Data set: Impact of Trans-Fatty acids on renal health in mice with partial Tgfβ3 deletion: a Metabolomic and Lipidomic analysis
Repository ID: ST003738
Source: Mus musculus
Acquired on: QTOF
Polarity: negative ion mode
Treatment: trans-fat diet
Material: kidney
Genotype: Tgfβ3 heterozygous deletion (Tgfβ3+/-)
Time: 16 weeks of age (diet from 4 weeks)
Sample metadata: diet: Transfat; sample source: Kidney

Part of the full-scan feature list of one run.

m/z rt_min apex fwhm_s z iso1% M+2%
870.550 15.33 1.1e3 16 - - -
952.503 15.34 1.0e3 32 - - -
1009.538 15.34 1.0e3 36 - - -
987.468 15.34 8.6e2 10 - - -
830.500 15.36 9.5e2 17 - - -
818.067 15.36 9.1e2 22 1 71 -
128.933 15.38 9.5e2 78 - - -
884.504 15.39 1.9e3 17 - - -
164.929 15.39 9.8e2 28 - - -
1150.745 15.39 8.5e2 8 - - -
1030.702 15.43 1.6e3 11 1 54 -
142.992 15.43 9.8e2 8 - - -
894.460 15.43 8.9e2 14 - - -
726.536 15.44 1.6e3 18 - - -
994.499 15.44 1.3e3 14 - - -
166.994 15.44 9.7e2 28 - - -
821.558 15.44 9.0e2 31 - - -
307.856 15.44 9.0e2 20 - - -
893.455 15.44 8.9e2 12 - - -
966.100 15.46 2.2e3 14 - - -
674.513 15.46 2.1e3 13 1 41 -
857.587 15.46 1.1e3 13 - - -
988.478 15.46 1.1e3 20 - - -
922.559 15.46 9.9e2 15 - - -
936.468 15.48 2.0e3 12 - - -
935.463 15.48 1.8e3 12 - - -
969.102 15.48 1.1e3 87 - - -
752.549 15.48 1.0e3 21 - - -
1004.456 15.48 9.8e2 9 - - -
920.496 15.49 1.2e3 11 1 77 -
995.502 15.49 1.0e3 10 - - -
980.129 15.49 1.0e3 86 - - -
194.990 15.49 9.9e2 33 - - -
1166.777 15.49 9.3e2 4 - - -
818.526 15.49 8.8e2 17 - - -
937.471 15.53 1.0e3 14 - - -
878.515 15.54 2.0e3 19 - - -
1014.058 15.54 1.2e3 8 2 145 -
888.469 15.54 1.1e3 20 - - -
1037.558 15.54 9.1e2 10 - - -
